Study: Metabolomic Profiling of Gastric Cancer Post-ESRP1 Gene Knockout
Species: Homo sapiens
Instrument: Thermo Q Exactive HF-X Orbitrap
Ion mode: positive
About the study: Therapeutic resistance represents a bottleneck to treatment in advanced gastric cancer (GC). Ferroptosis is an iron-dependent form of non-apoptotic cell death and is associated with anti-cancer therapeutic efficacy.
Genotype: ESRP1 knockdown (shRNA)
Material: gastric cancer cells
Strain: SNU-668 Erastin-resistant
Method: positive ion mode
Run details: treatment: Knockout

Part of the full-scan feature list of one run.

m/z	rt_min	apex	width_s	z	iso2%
213.9826	6.19	9.7e5	7	-	-
437.2337	6.19	8.2e5	6	-	-
284.2943	6.20	1.4e7	19	-	-
110.0202	6.20	4.8e6	23	-	-
74.0606	6.20	3.5e6	29	-	-
282.2969	6.20	2.3e6	17	-	-
98.5124	6.20	2.0e6	14	-	-
197.0370	6.20	1.6e6	17	-	-
89.5072	6.20	1.4e6	13	-	-
98.9191	6.20	9.7e5	15	-	-
339.2887	6.20	8.9e5	10	-	-
186.1851	6.21	1.2e7	3	-	-
282.2718	6.21	6.3e6	8	-	-
342.3723	6.21	4.1e6	3	-	-
281.1643	6.21	3.5e6	4	-	-
425.3435	6.21	2.7e6	5	-	-
804.5520	6.21	1.4e6	11	-	-
240.2319	6.21	1.3e6	10	-	-
714.4917	6.21	1.1e6	3	-	-
88.0761	6.22	7.6e6	29	-	-
475.3232	6.22	5.7e6	3	-	-
341.2687	6.22	2.2e6	3	-	-
357.2237	6.22	2.2e6	5	-	-
422.3233	6.22	1.5e6	3	-	-
351.2136	6.22	9.4e5	5	-	-
85.0290	6.22	9.2e5	4	-	-
752.5158	6.22	1.2e6	2	-	-
776.5784	6.22	8.2e5	3	-	-
323.2110	6.23	4.8e6	2	-	-
424.2506	6.23	3.6e6	3	1	-
664.4616	6.23	2.7e6	3	1	-
249.1846	6.23	2.2e6	5	-	-
708.4874	6.23	1.6e6	4	-	-
713.4433	6.23	1.5e6	2	-	-
669.4164	6.23	1.5e6	3	-	-
282.3676	6.23	1.4e6	9	-	-
235.1690	6.23	1.4e6	5	-	-
703.5733	6.23	1.3e6	17	-	-
446.2334	6.23	1.3e6	2	-	-
277.2157	6.23	1.1e6	8	-	-
141.9586	6.23	1.1e6	6	-	-
223.1300	6.23	9.9e5	4	-	-
83.0496	6.23	9.5e5	5	-	-
417.2804	6.23	8.1e5	3	-	-
620.4361	6.24	3.8e6	3	1	-
444.3675	6.24	2.5e6	3	-	-
542.3231	6.24	1.9e6	4	-	-
625.3902	6.24	1.4e6	2	-	-
270.2423	6.24	1.4e6	9	-	-
496.3387	6.24	1.4e6	3	-	-
522.3541	6.24	9.4e5	8	-	-
805.5552	6.24	9.3e5	7	-	-
359.2573	6.24	8.2e5	2	-	-
286.3098	6.25	8.1e6	3	1	-
576.4099	6.25	5.0e6	3	1	-
500.2761	6.25	3.2e6	4	1	-
268.2995	6.25	2.6e6	4	-	-
581.3648	6.25	2.5e6	3	-	-
259.1528	6.25	1.5e6	9	-	-
108.0810	6.25	1.1e6	16	-	-
448.3250	6.25	1.1e6	2	-	-
769.5542	6.25	1.0e6	3	-	-
414.3569	6.25	7.6e6	3	1	-
212.2006	6.25	6.0e6	3	-	-
399.1770	6.25	5.8e6	3	1	-
428.3810	6.25	5.8e6	7	-	-
378.2479	6.25	3.8e6	4	-	-
537.3388	6.25	3.2e6	2	-	-
172.9562	6.25	2.3e6	16	-	-
167.0338	6.25	2.3e6	4	-	-
312.3255	6.25	1.6e6	14	-	-
360.3618	6.25	1.4e6	3	-	-
408.2925	6.25	1.4e6	2	-	-
281.1720	6.25	1.1e6	5	-	-
185.0807	6.25	8.8e5	4	-	-
115.0544	6.25	8.1e5	3	-	-
209.0806	6.26	9.8e6	3	-	-
317.1143	6.26	6.8e6	3	-	-
493.3126	6.26	6.5e6	3	-	-
191.0700	6.26	5.5e6	3	-	-
205.0857	6.26	5.0e6	3	-	-
84.0670	6.26	3.9e6	6	-	-
121.0285	6.26	3.5e6	3	-	-
190.0496	6.26	2.6e6	3	-	-
224.2004	6.26	2.3e6	4	-	-
144.1745	6.26	1.1e6	8	-	-
129.1022	6.26	1.0e6	11	-	-
518.3229	6.26	9.8e5	3	-	-
97.1015	6.26	9.2e5	5	-	-
177.1637	6.26	8.7e5	4	-	-
488.3574	6.27	5.0e6	3	-	-
532.3828	6.27	4.6e6	3	1	-
446.4197	6.27	2.4e6	3	-	-
84.0884	6.27	1.5e6	6	-	-
470.3829	6.27	1.2e6	3	-	-
137.0960	6.27	9.4e5	4	-	-
331.2083	6.27	9.3e5	9	-	-
393.2973	6.27	7.7e5	3	-	-
356.2635	6.28	1.2e7	38	1	-
402.3933	6.28	1.1e7	4	1	-
